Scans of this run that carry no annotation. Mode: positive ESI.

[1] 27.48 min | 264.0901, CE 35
m/z (Th)  Height
208.0657  21
217.9553  31
222.9666  25
235.8143  98
236.8108  27
246.2357  157
246.9246  29
248.1015  89
249.0531  1000
251.3080  24
254.9447  31
259.9206  46

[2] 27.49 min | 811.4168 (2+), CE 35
m/z (Th)  Height
665.7737  59
666.5130  71
680.1018  466
681.1558  98
722.6553  128
727.8778  63
736.6222  1000
737.5328  136
788.1413  161
789.1259  44
793.2310  78
794.2003  33
801.3432  28
802.0102  40
994.4998  33
1065.4460  75
1066.5216  39
1164.5774  169
1165.5621  106
1166.5840  35
1221.6353  64
1222.6494  56

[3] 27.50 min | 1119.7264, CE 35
m/z (Th)  Height
898.3651  257
935.4656  470
1063.9172  487
1092.7744  1000
1104.7574  255
1117.1096  366

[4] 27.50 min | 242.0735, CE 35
m/z (Th)  Height
131.0662  71
148.0776  70
157.1726  485
158.9288  54
168.0982  98
170.8533  64
176.2246  82
182.0924  55
185.1143  319
190.0852  46
196.0994  127
200.1636  195
201.1682  592
204.0690  251
210.0559  69
214.1571  195
214.9706  85
219.0927  422
223.2003  363
224.2096  1000
225.1111  83
229.2260  84

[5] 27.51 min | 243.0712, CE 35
m/z (Th)  Height
101.0591  70
129.0380  139
145.0363  74
152.9596  95
184.0205  124
185.1036  96
186.0872  88
187.0190  232
192.8781  165
197.1557  74
198.1606  138
199.0998  71
201.1089  287
202.0474  538
209.1934  107
215.0049  448
215.9587  137
222.1070  161
225.0543  1000
226.0157  98
226.9855  190
234.2001  141

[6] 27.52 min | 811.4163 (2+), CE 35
m/z (Th)  Height
308.1791  26
665.9020  87
666.6269  61
679.7909  237
680.5323  282
722.3867  93
723.1008  74
727.5672  46
736.5635  1000
737.4940  155
787.8334  101
788.5554  104
793.2252  69
793.9285  31
801.7042  66
994.4858  37
1065.4971  66
1066.5183  36
1164.6064  168
1165.5881  97
1221.6106  65
1222.5848  37

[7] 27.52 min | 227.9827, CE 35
m/z (Th)  Height
102.1222  85
123.1460  37
155.9268  30
157.9939  42
165.2032  63
182.1217  171
184.1445  63
185.2220  44
186.9318  1000
193.1570  50
196.9480  47
199.2413  58
200.1759  79
204.9348  57
207.1424  296
208.0661  33
209.1903  258
210.0534  262
211.1115  538
212.1495  612
213.1036  32
215.9164  51

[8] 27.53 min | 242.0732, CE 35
m/z (Th)  Height
99.1237  93
109.1181  179
130.0307  77
140.0994  175
144.1856  145
150.1500  64
158.0792  88
169.9218  59
185.2147  213
194.8083  65
197.9875  68
198.9474  159
200.0243  135
201.1082  1000
203.9480  133
209.8555  57
214.2011  209
219.0890  330
219.8926  144
221.9314  107
224.2255  416
233.0698  209

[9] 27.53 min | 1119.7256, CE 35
m/z (Th)  Height
735.9741  210
890.8300  1000

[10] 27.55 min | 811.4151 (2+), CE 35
m/z (Th)  Height
666.0012  211
680.1083  870
681.0407  119
722.6245  196
723.5134  44
727.9594  86
736.3245  969
736.9947  1000
737.9808  54
788.1657  285
789.0546  84
793.2744  137
794.1667  66
801.6772  91
994.4233  81
1065.4657  122
1066.5665  60
1164.5028  258
1165.4664  177
1166.5775  53
1221.5736  103
1222.5630  64

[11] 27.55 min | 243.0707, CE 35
m/z (Th)  Height
89.0156  96
119.0407  92
141.8389  49
159.1523  66
169.1765  184
173.0235  44
183.1264  74
186.0452  145
186.8973  36
189.0313  129
196.9089  282
198.0354  56
199.1926  80
200.8264  229
213.2177  364
214.0301  23
220.9108  21
224.2286  44
225.2148  1000
228.8078  109
235.0145  416
241.1877  48

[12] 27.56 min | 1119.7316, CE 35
m/z (Th)  Height
888.0066  690
971.5709  469
974.3489  641
1029.2003  828
1089.7111  154
1101.5117  508
1105.1512  1000

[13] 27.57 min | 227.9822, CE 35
m/z (Th)  Height
144.1594  23
165.1720  28
182.1730  26
186.9606  1000
193.1634  53
207.0783  51
209.0732  96
210.1640  130
211.0856  243
212.1098  271

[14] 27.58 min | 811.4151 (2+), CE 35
m/z (Th)  Height
665.8343  93
666.5288  76
680.1202  505
681.0392  85
722.3770  91
723.0617  76
727.6113  48
736.5874  1000
737.4665  209
787.8809  110
788.5497  129
793.2206  64
793.8943  50
801.7253  57
994.4077  40
1065.4944  66
1066.5125  49
1164.5032  188
1165.5739  100
1166.6385  32
1221.5605  81
1222.6357  53

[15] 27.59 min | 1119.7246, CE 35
m/z (Th)  Height
649.3972  332
664.4469  238
698.0940  289
838.6418  620
1004.6140  270
1076.9326  155
1104.2279  1000

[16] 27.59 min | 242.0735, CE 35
m/z (Th)  Height
97.0977  101
121.1589  82
155.0867  94
157.1506  136
158.1103  173
171.0964  131
178.0269  133
196.2493  158
197.1893  101
198.8255  103
200.0696  89
200.9692  1000
203.9508  428
206.2044  300
209.2066  95
210.0871  194
221.2622  256
224.1507  197
224.8853  78
230.9731  153
233.2489  159
234.2090  257

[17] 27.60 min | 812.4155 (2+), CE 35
m/z (Th)  Height
666.8238  158
680.2771  241
681.0283  409
722.8171  53
723.5967  144
736.8485  494
737.6312  1000
789.0310  247
790.1078  37
793.9141  76
794.6862  54
802.6142  121
1065.5166  35
1066.4871  48
1067.5093  61
1164.4673  42
1165.5312  142
1166.5581  169
1167.5781  33
1221.5391  29
1222.5891  38
1223.5670  68

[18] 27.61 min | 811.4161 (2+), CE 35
m/z (Th)  Height
666.0508  127
666.8699  32
679.7994  242
680.5212  284
681.4006  40
722.6382  131
723.5969  31
728.0860  53
736.6108  1000
737.5490  160
788.1669  209
793.2182  73
794.0524  52
801.8994  63
994.4734  26
1065.5454  82
1066.5272  42
1164.5112  167
1165.6021  104
1166.6056  30
1221.5062  57
1222.6234  38

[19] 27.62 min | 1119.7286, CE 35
m/z (Th)  Height
810.2185  928
897.4720  898
958.0403  151
1001.5337  270
1013.8835  721
1101.4082  304
1105.4675  1000
1116.4379  810

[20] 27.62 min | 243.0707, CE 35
m/z (Th)  Height
71.0037  62
80.9805  32
111.0012  113
131.0502  65
139.0730  80
144.0376  76
153.0707  79
160.8772  54
169.9857  39
170.9465  36
173.0639  207
188.0681  34
192.9582  45
197.0989  124
199.0042  294
200.9908  320
201.9976  566
207.1755  162
220.2201  49
221.8217  259
225.1019  1000
230.8905  267

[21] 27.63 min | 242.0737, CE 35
m/z (Th)  Height
108.9657  208
117.9877  58
122.1012  153
135.1120  68
165.9310  146
167.0989  67
168.0748  125
184.0787  170
185.2183  300
196.0611  127
201.1213  1000
204.1588  312
211.2254  74
212.2523  72
213.0492  129
218.9545  118
221.0756  274
221.9457  328
224.2370  510
225.0944  177
226.0596  81
232.8542  380

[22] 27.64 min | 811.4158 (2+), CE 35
m/z (Th)  Height
308.2592  29
665.8820  48
666.4901  70
679.8110  251
680.5295  231
722.6730  110
727.7313  35
736.5872  1000
737.5411  146
788.1126  174
789.0108  39
793.2823  78
794.0706  49
801.7925  53
994.4782  30
1065.4937  64
1066.5576  31
1164.5627  153
1165.5503  95
1166.6183  33
1221.4911  56
1222.5671  38

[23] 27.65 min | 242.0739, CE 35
m/z (Th)  Height
95.0412  98
105.1395  116
122.8375  354
133.1105  586
166.8200  137
168.0993  773
175.9771  98
185.0874  338
196.1741  257
197.8934  503
199.2059  365
200.9997  604
203.9600  1000
204.9554  249
205.9402  598
207.1339  721
219.0627  143
221.2453  816
223.8710  782
225.2075  123
230.2824  442
235.0969  141

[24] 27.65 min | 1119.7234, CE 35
m/z (Th)  Height
840.1162  198
883.1254  1000
905.7854  584
1034.5408  511
1094.1660  531
1104.4380  780

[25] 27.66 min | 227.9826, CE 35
m/z (Th)  Height
149.1439  20
163.1673  24
164.9874  22
183.1154  22
186.8866  1000
193.2485  66
195.0898  42
207.0837  47
209.1547  109
210.1492  117
211.1905  223
212.1420  332
213.1272  23
215.8255  35

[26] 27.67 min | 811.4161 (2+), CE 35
m/z (Th)  Height
308.1693  45
666.0920  210
680.0813  788
681.0291  203
722.7166  257
728.1343  70
736.3032  1000
736.9094  850
737.5800  258
788.0953  353
789.1193  107
793.2175  137
794.1528  89
801.6569  122
994.5037  87
1065.4971  104
1066.5067  70
1164.5366  274
1165.5613  184
1166.4943  47
1221.5947  91
1222.5747  84

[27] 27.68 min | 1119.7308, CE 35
m/z (Th)  Height
558.3289  1000
683.5242  172
1096.5596  791

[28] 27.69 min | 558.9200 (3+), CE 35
m/z (Th)  Height
433.9406  22
456.3387  88
457.1165  32
462.1473  442
462.8276  326
465.8263  121
471.1038  87
471.7955  1000
472.8863  28
498.0566  36
503.3829  250
509.4041  92
537.5841  28
538.4919  31
543.8787  49
546.5673  107
547.2456  114
583.3188  27
680.2199  25
706.5996  44

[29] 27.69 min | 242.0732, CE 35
m/z (Th)  Height
140.1294  48
146.9644  78
156.1533  60
168.0094  274
169.2007  121
170.9496  144
184.1178  113
185.1653  105
187.9952  60
196.0474  80
197.2261  42
199.1034  84
201.0843  1000
204.0195  286
205.2000  43
210.0381  77
214.0936  133
219.0732  153
221.1623  534
223.0568  221
224.0169  397
225.0296  62

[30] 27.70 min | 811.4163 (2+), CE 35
m/z (Th)  Height
308.0958  32
665.8652  88
666.5490  71
680.1131  524
681.0012  105
722.6039  127
728.0203  41
736.5792  1000
737.4901  264
787.8902  131
788.6660  156
793.1313  73
794.0688  50
802.0841  51
994.4625  32
1065.5206  85
1066.5432  41
1164.5349  164
1165.5037  110
1166.6140  31
1221.5193  64
1222.4598  54

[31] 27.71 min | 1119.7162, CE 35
m/z (Th)  Height
771.2217  346
901.3425  1000
1091.5134  149
1103.7910  220

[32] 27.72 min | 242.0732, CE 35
m/z (Th)  Height
81.0462  270
116.0440  148
136.1752  130
137.1833  98
142.0780  397
152.1387  104
157.1296  81
166.1572  95
170.1746  254
185.0901  448
196.0838  131
200.0428  214
201.0985  576
203.8457  765
206.1576  222
209.9783  134
212.1430  271
214.1524  185
219.1214  147
222.9732  483
224.2652  1000
228.0420  144

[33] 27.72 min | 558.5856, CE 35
m/z (Th)  Height
456.3895  139
461.8111  101
462.4559  876
465.7782  160
471.1249  144
471.7515  1000
497.1143  28
498.0143  40
503.4781  166
509.4108  106
526.3564  26
537.0103  41
537.7714  33
541.4120  22
542.9914  35
543.9056  34
546.1628  39
546.9847  264

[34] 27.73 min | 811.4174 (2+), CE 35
m/z (Th)  Height
308.1599  40
666.0983  199
680.0799  726
681.0034  159
722.6382  206
723.5541  47
728.0862  64
736.3649  1000
737.0461  874
737.9122  83
788.1088  249
788.9822  53
793.4855  156
801.7377  88
994.4609  63
1065.4669  147
1066.4866  53
1164.5592  269
1165.5499  159
1166.5919  55
1221.5558  111
1222.6279  75

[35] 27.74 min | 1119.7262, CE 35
m/z (Th)  Height
372.3273  128
1017.2639  92
1046.1423  123
1101.3588  1000

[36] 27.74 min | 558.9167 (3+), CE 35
m/z (Th)  Height
456.2810  159
457.2518  44
461.8440  101
462.5925  883
465.5291  139
466.2596  32
471.1807  99
471.8649  1000
497.3660  50
498.0375  33
503.3580  196
504.1698  24
509.4601  86
537.5209  32
546.5377  131
547.2568  152
583.4824  27
680.3575  27
693.4210  22
697.8559  26
707.0994  69
763.6195  30

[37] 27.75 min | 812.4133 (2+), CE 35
m/z (Th)  Height
666.6170  106
667.4941  38
680.2314  167
681.1371  394
723.2473  100
724.0487  35
737.2405  1000
738.0490  239
789.1294  219
794.2057  80
795.0140  34
802.7124  73
995.5273  25
1065.4930  27
1066.5137  43
1067.5193  44
1164.5470  54
1165.5298  87
1166.5800  131
1167.6891  37
1222.6375  40
1223.5626  46

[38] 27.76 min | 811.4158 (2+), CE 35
m/z (Th)  Height
665.9117  75
666.5257  84
679.8268  297
680.5999  262
722.4072  75
723.0935  81
728.0916  39
736.5667  1000
737.4216  162
787.8616  74
788.6660  114
793.1450  84
794.0817  54
801.3361  35
802.0882  59
994.4338  38
1065.4906  74
1066.5779  46
1164.5425  161
1165.5927  101
1221.4978  82
1222.5581  52

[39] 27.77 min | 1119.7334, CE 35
m/z (Th)  Height
930.0435  318
958.0591  297
975.6283  998
1104.1948  1000

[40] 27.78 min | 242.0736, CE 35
m/z (Th)  Height
92.1002  36
115.9723  47
154.0095  42
157.0569  47
169.0209  77
171.1026  55
182.1374  22
184.8310  76
186.1355  117
197.1655  80
198.0042  72
200.9812  1000
204.0865  220
206.2379  56
214.1383  221
225.2667  97
225.9058  67
229.7995  27
232.2873  81

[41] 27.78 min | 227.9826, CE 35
m/z (Th)  Height
81.1084  45
88.0897  40
95.0988  48
116.1388  56
145.1122  32
148.9848  52
155.2048  25
165.2119  130
171.1767  68
173.0822  30
186.9476  421
191.1738  39
197.2304  24
199.0391  50
204.9904  66
207.1368  189
209.2245  252
209.9895  233
211.0061  1000
212.0302  331
213.1674  74
215.8051  93

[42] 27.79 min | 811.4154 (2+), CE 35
m/z (Th)  Height
666.0481  138
679.8015  285
680.5049  334
681.4055  28
722.6688  111
727.7166  35
728.4249  33
736.5930  1000
737.5107  203
787.8461  102
788.6685  133
793.3106  63
794.1358  34
802.0416  57
994.5544  41
1065.4849  69
1066.4849  36
1164.5610  153
1165.5698  107
1166.6132  29
1221.4827  64
1222.5232  51

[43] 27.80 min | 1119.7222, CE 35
m/z (Th)  Height
908.5548  692
974.0670  234
1094.3174  1000

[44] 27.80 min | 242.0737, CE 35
m/z (Th)  Height
79.0080  78
88.0544  89
130.1378  281
165.1179  165
171.1195  208
184.1381  107
185.0649  429
190.0995  128
194.1084  89
197.0756  276
200.9475  1000
204.1383  333
205.1180  320
206.1807  423
210.1410  232
212.2231  279
214.1439  251
218.9341  602
223.1095  277
224.1318  730
225.9767  133
233.0694  236

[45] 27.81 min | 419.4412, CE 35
m/z (Th)  Height
282.8546  51
283.6885  86
288.1909  116
289.0689  47
350.1792  90
368.0795  119
373.0810  108
373.9062  157
378.0465  75
382.2311  313
388.9596  47
391.0486  51
391.9323  47
396.1730  773
397.7327  309
398.8016  51
403.9461  103
406.3188  85
407.0558  307
408.1236  1000
410.0223  86
410.9844  124

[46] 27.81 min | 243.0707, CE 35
m/z (Th)  Height
101.9792  33
147.0310  36
155.1584  32
159.9198  24
169.1327  128
173.1887  174
185.0646  113
191.0762  24
199.2300  42
201.0821  164
201.9340  152
208.1561  56
209.9459  21
210.9189  77
213.9530  368
215.1308  317
221.9802  24
225.0329  1000
225.9728  49
227.7588  47

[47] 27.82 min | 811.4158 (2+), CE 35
m/z (Th)  Height
308.2981  27
666.0574  135
666.9639  29
680.1021  520
681.0429  82
722.6469  143
727.6725  46
736.5825  1000
737.4833  192
787.8702  120
788.6410  133
793.2073  85
794.0854  47
801.6909  61
994.4993  46
1065.4956  69
1066.5232  55
1164.5452  152
1165.5874  101
1166.6448  30
1221.6014  66
1222.5895  36

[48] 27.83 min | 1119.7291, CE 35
m/z (Th)  Height
486.3191  346
742.2621  483
897.9257  993
1045.9176  323
1104.2981  1000

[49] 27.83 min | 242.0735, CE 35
m/z (Th)  Height
74.0580  141
88.0630  230
113.0681  115
130.1213  218
170.0755  185
176.9327  98
185.0041  363
186.0767  347
187.1601  81
194.0294  86
198.0301  90
201.1143  922
204.0504  1000
219.0598  83
220.1048  385
221.1392  248
224.1691  993
224.7783  142
230.0987  305
230.7996  139
233.9066  433
235.1886  144

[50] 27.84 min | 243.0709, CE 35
m/z (Th)  Height
76.9868  52
102.0532  91
129.0376  44
149.1343  65
160.1714  97
183.1237  67
189.0326  42
197.2300  126
199.0067  188
202.0013  499
213.1630  27
214.9926  198
218.0404  96
221.2802  62
223.1096  39
225.1584  1000
226.1712  92
228.0215  41
230.7868  152
232.0920  144
234.1508  173
235.1600  485

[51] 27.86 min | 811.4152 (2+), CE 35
m/z (Th)  Height
665.7970  51
666.5228  76
680.0567  450
681.0461  111
722.6623  129
723.4879  38
727.7491  30
736.5932  1000
737.5248  209
788.1292  150
789.0764  53
793.1276  59
793.8403  35
801.7380  64
994.4710  37
1065.4926  68
1066.5022  49
1164.5216  162
1165.5524  88
1166.5404  34
1221.6357  65
1222.6626  45

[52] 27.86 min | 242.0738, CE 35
m/z (Th)  Height
88.0564  63
102.1167  99
109.0956  129
119.0569  111
130.1388  139
137.1439  127
163.1454  205
169.1566  69
170.2053  93
183.1929  118
186.2231  137
198.0841  170
199.0812  310
200.8804  708
202.1949  183
204.0115  462
205.8918  134
213.2191  82
219.0120  148
224.1163  1000
230.2231  107
233.9855  118

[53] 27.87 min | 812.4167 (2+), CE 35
m/z (Th)  Height
666.1733  97
667.0266  198
680.1942  327
680.9737  637
682.0948  88
723.6900  177
728.6835  74
736.7512  406
737.3674  1000
738.0041  624
788.9256  278
789.6234  190
794.1809  157
802.7393  172
1066.4154  70
1067.5424  75
1164.4585  60
1165.5934  209
1166.5592  186
1167.6064  106
1222.5797  59
1223.6505  90

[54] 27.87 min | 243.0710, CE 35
m/z (Th)  Height
109.1241  49
116.1544  92
130.1581  105
143.0811  42
152.9657  49
157.1670  208
169.1493  116
171.0378  90
173.1617  252
177.0968  49
195.9727  45
199.0547  159
200.0997  56
202.2179  83
207.2050  104
215.1734  71
219.8619  51
221.1758  66
222.8104  73
225.0956  1000
235.1100  227
239.1307  49

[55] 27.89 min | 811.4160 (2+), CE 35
m/z (Th)  Height
308.2789  43
666.0693  126
680.1055  511
681.0563  83
722.6417  147
728.1584  40
736.5945  1000
737.4927  228
788.1392  207
789.0000  62
792.8173  34
793.6105  86
801.7039  68
994.4460  40
995.5190  36
1065.4902  87
1066.6018  37
1164.5005  182
1165.5021  116
1166.5417  38
1221.5112  62
1222.5933  41

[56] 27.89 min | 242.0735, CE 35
m/z (Th)  Height
101.9739  119
120.1387  167
152.9984  155
157.1323  442
165.9416  77
167.0896  73
168.8701  171
171.1326  737
183.0904  81
195.2124  179
196.2258  162
201.1044  841
204.0692  1000
206.0319  247
209.2317  86
212.1691  435
214.0668  290
219.0275  73
223.1254  277
224.2230  789
232.2638  407
232.9627  421

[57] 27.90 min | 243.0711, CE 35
m/z (Th)  Height
102.0632  89
128.0743  77
161.1155  80
172.1697  112
179.9561  91
182.8470  71
193.1887  157
197.2336  80
198.8020  68
201.0948  283
201.8976  488
211.0816  163
212.0585  184
213.0259  94
215.9002  143
220.1425  367
222.0413  187
225.0200  1000
226.0131  219
227.2291  87
234.9740  213
240.8645  86

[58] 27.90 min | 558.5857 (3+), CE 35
m/z (Th)  Height
456.1578  74
456.8217  60
462.3818  920
465.8362  120
471.6567  1000
497.0244  42
497.8644  37
503.2792  184
509.4534  106
537.5128  45
543.3142  41
544.0327  44
546.1403  26
546.9246  268
583.3138  36
680.2994  32
698.4184  31
706.7599  48
707.4523  23

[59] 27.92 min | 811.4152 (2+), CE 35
m/z (Th)  Height
308.2044  26
666.0196  127
680.1067  474
681.0285  102
722.6168  144
723.5980  35
727.6855  37
736.6024  1000
737.5109  230
788.1014  162
789.1285  46
792.9055  49
793.6953  68
802.0297  65
994.5168  37
1065.4719  73
1066.4709  33
1164.4886  169
1165.5544  79
1166.6123  35
1221.5591  61
1222.5740  39

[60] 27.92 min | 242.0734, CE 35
m/z (Th)  Height
160.1124  47
171.1725  135
171.9985  70
177.1416  88
184.1552  174
196.8445  68
198.9008  331
200.1783  365
201.0501  952
204.0709  290
205.9644  152
207.0573  60
209.9349  109
211.9327  62
214.1480  268
218.9390  102
223.1302  170
224.2106  1000
225.2064  274
226.0495  113
227.0671  84
229.0246  388

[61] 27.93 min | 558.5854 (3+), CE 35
m/z (Th)  Height
456.2142  64
456.8304  81
462.3835  899
463.0186  44
465.7795  140
471.6553  1000
472.4313  38
496.9564  39
497.9894  43
502.8552  28
503.4831  187
509.1583  66
509.9191  43
537.1584  31
537.9250  37
543.9286  44
546.8784  258
583.3000  50
680.3278  34
692.8902  29
698.0581  40
707.0497  63

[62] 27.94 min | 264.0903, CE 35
m/z (Th)  Height
177.2261  23
180.0255  32
181.1074  22
208.1794  31
218.0131  61
223.0337  31
235.9428  89
245.1835  21
246.1473  231
247.0469  53
247.9468  79
249.0481  1000
249.9916  21
260.0438  20

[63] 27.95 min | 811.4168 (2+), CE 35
m/z (Th)  Height
308.1830  24
665.8454  64
666.5958  69
680.1196  421
680.9742  75
722.3378  48
723.0630  81
727.6464  43
736.5760  1000
737.5462  135
788.1245  149
789.0112  49
793.2186  69
801.7557  68
994.4839  34
1065.4766  54
1066.5507  38
1164.5596  165
1165.5616  89
1166.7056  33
1221.5542  66
1222.5905  39

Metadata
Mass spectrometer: LTQ-FT (Thermo Fisher Scientific)
Run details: blank injection
Data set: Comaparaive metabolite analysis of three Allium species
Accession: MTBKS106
